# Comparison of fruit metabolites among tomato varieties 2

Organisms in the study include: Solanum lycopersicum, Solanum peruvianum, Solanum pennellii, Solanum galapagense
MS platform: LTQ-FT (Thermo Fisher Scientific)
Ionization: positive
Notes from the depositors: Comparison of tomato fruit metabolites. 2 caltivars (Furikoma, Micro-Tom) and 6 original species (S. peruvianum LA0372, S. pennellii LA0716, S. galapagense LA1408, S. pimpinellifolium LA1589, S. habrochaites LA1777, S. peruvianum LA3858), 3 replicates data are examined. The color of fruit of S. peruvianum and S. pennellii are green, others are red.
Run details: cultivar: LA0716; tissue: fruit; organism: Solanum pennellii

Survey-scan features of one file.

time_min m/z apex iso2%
45.35 852.333 6.4e4 -
45.35 931.579 5.0e4 -
45.35 851.338 4.1e4 -
45.35 977.051 3.9e4 -
45.35 783.580 2.5e4 -
45.35 950.656 1.3e4 -
45.38 387.233 7.6e4 -
45.38 493.325 4.6e4 -
45.38 699.418 3.1e4 -
45.41 678.484 1.3e5 -
45.41 476.296 3.8e4 -
45.47 655.389 7.6e4 -
45.50 380.034 1.5e5 -
45.50 419.318 6.9e4 -
45.50 540.614 3.8e4 -
45.50 753.557 2.0e4 -
45.50 611.291 1.8e4 -
45.50 382.031 1.4e4 -
45.50 266.233 1.3e4 -
45.53 378.032 7.5e4 -
45.53 1123.692 6.7e4 -
45.53 810.423 6.6e4 -
45.53 617.429 6.4e4 -
45.53 634.442 3.7e4 -
45.53 591.501 2.5e4 -
45.53 756.563 2.3e4 -
45.53 511.290 1.9e4 -
45.56 489.309 5.7e4 -
45.56 1097.589 3.3e4 -
45.56 648.474 2.7e4 -
45.56 308.002 2.7e4 -
45.56 1047.570 1.9e4 -
45.56 744.559 1.7e4 -
45.59 506.336 8.0e4 -
45.59 471.290 5.9e4 -
45.59 590.417 3.6e4 -
45.59 985.584 2.5e4 -
45.59 381.037 2.0e4 -
45.59 1001.551 1.8e4 -
45.62 611.359 8.9e4 -
45.62 969.553 3.1e4 -
45.62 520.351 1.4e4 -
45.62 489.300 1.3e4 -
45.65 981.637 1.6e5 -
45.65 559.365 8.1e4 -
45.65 966.546 7.8e4 -
45.65 387.234 6.8e4 -
45.65 604.446 5.5e4 -
45.65 573.403 4.3e4 -
45.65 709.469 3.9e4 -
45.65 595.386 3.2e4 -
45.65 1102.719 2.8e4 -
45.65 705.430 2.7e4 -
45.65 545.350 2.7e4 -
45.68 994.649 8.1e4 -
45.68 850.335 7.3e4 -
45.68 852.332 6.5e4 -
45.68 731.416 6.2e4 -
45.68 1019.641 6.1e4 -
45.68 591.506 4.4e4 -
45.68 1440.929 4.3e4 -
45.68 369.231 3.9e4 -
45.68 1207.220 3.8e4 -
45.68 980.606 3.2e4 -
45.68 966.680 2.9e4 -
45.68 559.357 2.2e4 -
45.68 376.047 1.7e4 -
45.72 967.596 1.8e5 -
45.72 972.572 1.8e5 -
45.72 969.068 1.4e5 -
45.72 1205.710 6.6e4 -
45.72 914.553 4.1e4 -
45.75 967.573 1.2e5 55
45.75 380.036 1.1e5 -
45.75 966.648 7.7e4 -
45.75 913.526 3.5e4 -
45.75 987.519 3.2e4 -
45.75 610.283 2.8e4 -
45.75 987.496 2.2e4 -
45.79 977.561 3.4e4 -
45.79 457.266 2.8e4 -
45.79 492.310 2.3e4 -
45.79 1083.528 1.5e4 -
45.82 1101.736 2.8e4 -
45.82 980.584 2.1e4 -
45.86 609.296 1.7e5 -
45.86 968.596 6.9e4 -
45.86 913.550 6.0e4 -
45.86 458.277 4.3e4 -
45.89 950.622 1.2e5 -
45.93 560.424 4.9e4 -
45.93 529.382 4.3e4 -
45.93 976.554 3.1e4 -
45.93 560.416 1.8e4 -
45.96 949.517 9.2e4 -
45.96 609.279 7.7e4 -
45.96 502.380 7.4e4 -
45.96 567.336 6.6e4 -
45.96 551.363 3.7e4 -
46.00 972.570 1.2e5 -
46.00 516.393 8.9e4 -
46.00 952.594 6.7e4 -
46.00 850.340 4.1e4 -
46.00 285.134 3.9e4 -
46.00 529.376 3.6e4 -
46.00 516.382 1.4e4 -
46.03 988.543 9.1e4 -
46.03 318.663 3.5e4 -
46.03 235.184 3.4e4 -
46.03 744.560 2.2e4 -
46.03 757.564 1.6e4 -
46.07 507.332 7.2e4 -
46.07 419.317 6.4e4 -
46.07 485.351 5.8e4 -
46.07 1083.570 5.2e4 -
46.07 753.557 3.5e4 -
46.07 696.423 3.1e4 -
46.07 380.029 3.0e4 -
46.07 530.409 2.8e4 -
46.07 546.392 2.8e4 -
46.07 1048.070 2.5e4 -
46.07 523.296 1.5e4 -
46.10 380.034 1.7e5 -
46.10 516.392 1.1e5 -
46.10 523.306 1.1e5 -
46.10 810.423 8.0e4 -
46.10 376.035 7.7e4 -
46.10 502.367 6.4e4 -
46.10 540.614 4.0e4 -
46.10 634.457 3.6e4 -
46.10 591.501 3.3e4 -
46.10 1139.665 3.2e4 -
46.10 1118.738 2.0e4 -
46.10 443.390 2.0e4 -
46.13 472.366 8.0e4 -
46.13 441.323 6.8e4 -
46.13 1123.692 5.6e4 -
46.13 463.305 4.0e4 -
46.13 458.343 2.9e4 -
46.13 308.002 2.8e4 -
46.13 932.639 2.8e4 -
46.13 338.343 2.0e4 -
46.13 249.207 1.8e4 -
46.13 425.380 1.8e4 -
46.16 479.279 4.8e4 -
46.16 486.380 2.7e4 -
46.16 1097.593 2.5e4 -
46.19 414.323 6.7e4 -
46.23 967.546 1.3e4 -
46.26 458.353 1.3e5 -
46.26 486.384 1.8e4 -
46.26 591.489 1.3e4 -
46.26 969.046 1.3e4 -
46.26 472.358 1.2e4 -
46.30 950.545 1.7e5 -
46.30 1123.634 1.1e4 -
46.33 966.591 1.8e5 16
46.33 913.571 1.2e5 -
46.33 285.135 6.4e4 -
46.33 977.058 4.4e4 -
46.33 976.074 2.4e4 -
46.37 949.520 1.1e5 -
46.37 949.650 4.1e4 -
46.37 850.336 3.5e4 -
46.37 950.484 1.3e4 -
46.40 457.274 8.4e4 -
46.40 458.350 7.4e4 -
46.40 388.242 5.0e4 -
46.40 397.298 5.0e4 -
46.40 387.234 4.3e4 -
46.40 1214.833 2.7e4 -
46.40 497.276 1.8e4 -
46.40 609.259 1.3e4 -
46.44 489.310 1.0e5 -
46.44 414.324 9.3e4 -
46.44 546.403 4.2e4 -
46.44 428.340 4.0e4 -
46.44 419.280 3.1e4 -
46.44 435.254 2.5e4 -
46.44 927.582 2.4e4 -
46.47 1001.558 6.3e4 -
46.47 985.585 6.1e4 -
46.47 810.925 4.9e4 -
46.47 376.046 3.1e4 -
46.47 980.586 2.7e4 -
46.50 380.034 1.6e5 -
46.50 963.603 8.6e4 -
46.50 1123.695 7.6e4 -
46.50 235.179 5.9e4 -
46.50 1118.737 2.5e4 -
46.54 419.318 5.4e4 -
46.54 723.483 4.2e4 -
46.54 507.338 3.5e4 -
46.57 573.379 6.6e4 -
46.57 527.266 4.2e4 -
46.57 299.149 2.3e4 -
46.61 506.331 5.5e4 -
46.61 994.716 2.6e4 -
46.61 369.230 2.4e4 -
46.61 1242.232 1.8e4 -
46.64 941.580 4.3e4 -
46.64 1248.745 2.5e4 -
46.64 977.549 2.0e4 -
46.64 996.544 2.0e4 -
46.64 471.273 1.5e4 -
46.64 864.333 1.3e4 -
46.67 995.624 1.7e5 -
46.67 457.285 7.5e4 -
46.67 1022.680 7.3e4 -
46.67 1482.978 4.6e4 40
46.67 1015.552 4.4e4 -
46.67 1015.528 3.8e4 -
46.67 724.492 3.1e4 -
46.67 472.310 2.6e4 -
46.67 388.240 2.4e4 -
46.67 1008.639 2.4e4 -
46.67 1487.937 2.2e4 -
46.67 511.292 2.1e4 -
46.70 573.382 8.8e4 -
46.70 864.352 8.3e4 80
46.70 1047.680 6.1e4 -
46.70 994.683 5.9e4 21
46.70 1240.762 5.0e4 -
46.70 941.555 4.6e4 -
46.70 299.151 4.6e4 -
46.70 977.657 3.6e4 -
46.70 1102.719 3.6e4 -
46.70 576.382 3.2e4 -
46.70 401.257 3.2e4 -
46.70 1482.857 2.2e4 -
46.70 1097.572 2.0e4 -
46.70 740.520 2.0e4 -
46.70 995.721 1.8e4 -
46.74 752.437 6.8e4 -
46.74 1017.582 6.0e4 -
46.74 559.366 4.2e4 -
46.74 506.326 2.9e4 -
46.74 520.354 2.6e4 -
46.74 573.370 1.8e4 -
46.74 989.087 1.2e4 -
46.77 1097.599 1.8e5 19
46.77 471.305 9.9e4 -
46.77 527.267 3.9e4 -
46.77 1241.734 3.6e4 -
46.77 995.577 3.3e4 -
46.83 1101.711 4.3e4 -
46.83 325.671 4.3e4 -
46.83 1055.082 3.3e4 -
46.83 742.534 2.3e4 -
46.83 381.037 2.3e4 -
46.83 490.312 2.1e4 -
46.83 782.574 1.8e4 -
46.83 865.340 1.5e4 -
46.87 1123.692 8.6e4 -
46.87 376.035 8.0e4 -
46.87 427.395 1.7e4 -
46.90 379.040 8.1e4 -
46.90 810.423 8.1e4 -
46.90 419.318 7.7e4 -
46.90 485.314 5.4e4 -
46.90 1140.668 2.8e4 -
46.93 380.035 1.7e5 -
46.93 520.351 3.2e4 -
46.97 769.554 2.8e4 -
47.00 994.576 7.5e4 -
47.00 1241.231 4.9e4 -
47.00 1047.668 4.0e4 -
47.00 377.038 2.0e4 -
47.00 1483.945 1.9e4 -
47.00 1015.615 1.3e4 -
47.04 299.150 2.8e4 -
47.04 867.344 2.1e4 -
47.07 752.438 6.2e4 -
47.07 999.554 4.4e4 -
47.07 1010.673 4.4e4 -
47.07 998.667 2.8e4 -
47.07 528.797 1.8e4 -
47.07 1487.932 1.7e4 -
47.11 996.602 1.6e5 -
47.11 995.601 1.2e5 -
47.11 995.624 1.2e5 -
47.11 609.279 7.8e4 -
47.11 1022.680 7.3e4 -
47.11 1230.864 3.9e4 -
47.11 1240.728 2.8e4 -
47.11 369.230 2.7e4 -
47.11 942.587 2.4e4 -
47.11 1016.530 2.0e4 -
47.11 978.549 1.9e4 -
47.11 1242.234 1.4e4 -
47.11 1052.829 1.2e4 -
47.14 471.290 1.3e5 -
47.14 1047.681 5.3e4 -
47.14 994.682 5.0e4 -
47.14 299.150 4.6e4 -
47.14 1240.752 3.9e4 -
47.14 1482.981 3.8e4 -
47.14 1004.583 3.4e4 -
47.14 942.559 2.3e4 -
47.14 994.715 2.0e4 -
47.14 996.545 1.4e4 -
47.17 752.942 4.8e4 -
47.17 1015.552 4.6e4 -
47.17 996.575 2.4e4 -
47.17 1098.577 1.9e4 -
47.17 864.333 1.6e4 -
47.17 471.267 1.6e4 -
47.17 999.640 1.3e4 -
47.21 1228.771 3.0e4 -
47.21 401.257 2.5e4 -
47.24 1229.818 2.7e4 -
47.24 1009.622 1.5e4 -
47.28 472.297 7.6e4 -
47.28 740.519 4.5e4 -
47.28 471.282 3.7e4 -
47.28 506.325 2.8e4 -
47.28 520.353 2.1e4 -
47.28 782.579 2.0e4 -
47.31 978.574 1.6e5 10
47.31 994.595 1.5e5 -
47.31 977.655 7.6e4 -
47.31 387.236 5.0e4 -
47.31 471.306 4.8e4 -
47.31 299.151 4.3e4 -
47.31 1005.588 3.2e4 -
47.31 760.429 2.4e4 -
47.31 511.294 2.1e4 -
47.31 998.602 1.6e4 -
47.35 1228.854 1.7e5 -
47.35 1124.676 1.5e4 -
47.38 507.334 1.6e4 -
47.42 457.284 6.2e4 -
47.42 742.538 3.8e4 -
47.45 1123.694 6.8e4 -
47.49 379.040 7.3e4 -
47.49 698.565 6.9e4 -
47.49 810.424 6.8e4 -
47.49 1139.670 4.9e4 -
47.49 325.671 3.7e4 -
47.49 308.002 2.5e4 -
47.49 528.796 1.8e4 -
47.49 865.348 1.5e4 -
47.52 325.671 4.4e4 -
47.52 1001.601 3.8e4 -
47.52 249.207 1.5e4 -
47.56 380.034 1.6e5 -
47.56 1118.742 2.5e4 -
47.56 995.583 2.1e4 -
47.59 752.936 3.1e4 -
47.59 1047.667 1.6e4 -
47.63 699.565 3.1e4 -
47.63 1004.578 2.1e4 -
47.63 1052.827 1.8e4 -
47.63 326.173 1.6e4 -
47.63 1055.581 1.4e4 -
47.66 977.578 1.3e5 -
47.66 1097.543 2.0e4 -
47.70 1228.852 1.6e5 -
47.70 979.579 4.1e4 -
47.70 1015.553 3.1e4 -
47.70 741.523 2.2e4 -
47.70 1000.560 2.0e4 -
47.70 741.511 1.5e4 -
47.70 527.260 1.2e4 -
47.73 978.599 1.5e5 14
47.73 996.601 9.7e4 -
47.73 995.625 8.2e4 -
47.73 941.602 7.7e4 -
47.73 609.279 6.5e4 -
47.73 472.297 5.3e4 -
47.73 752.438 4.5e4 -
47.73 1001.612 4.4e4 -
47.73 1230.861 3.5e4 -
47.73 299.151 3.5e4 -
47.73 527.267 3.3e4 -
47.73 471.308 3.1e4 -
47.73 1005.087 3.1e4 -
47.73 999.577 3.1e4 -
47.73 866.349 2.9e4 -
47.73 1008.638 2.6e4 -
47.73 1047.680 2.6e4 -
47.73 1241.259 2.2e4 -
47.73 609.300 1.9e4 -
47.73 994.716 1.7e4 -
47.73 609.260 1.2e4 -
47.77 1017.585 3.2e4 -
47.77 981.638 1.9e4 -
47.77 941.554 1.4e4 -
47.80 1124.706 3.6e4 -
47.88 235.183 4.7e4 -
47.88 1010.669 3.9e4 -
47.88 503.324 2.0e4 -
47.91 1029.590 6.5e4 -
47.91 1013.614 5.0e4 -
47.91 1008.618 2.5e4 -
47.91 991.628 2.3e4 -
47.91 377.038 1.5e4 -
47.94 740.508 3.4e4 -
48.00 1242.845 8.8e4 30
48.00 1022.633 7.2e4 -
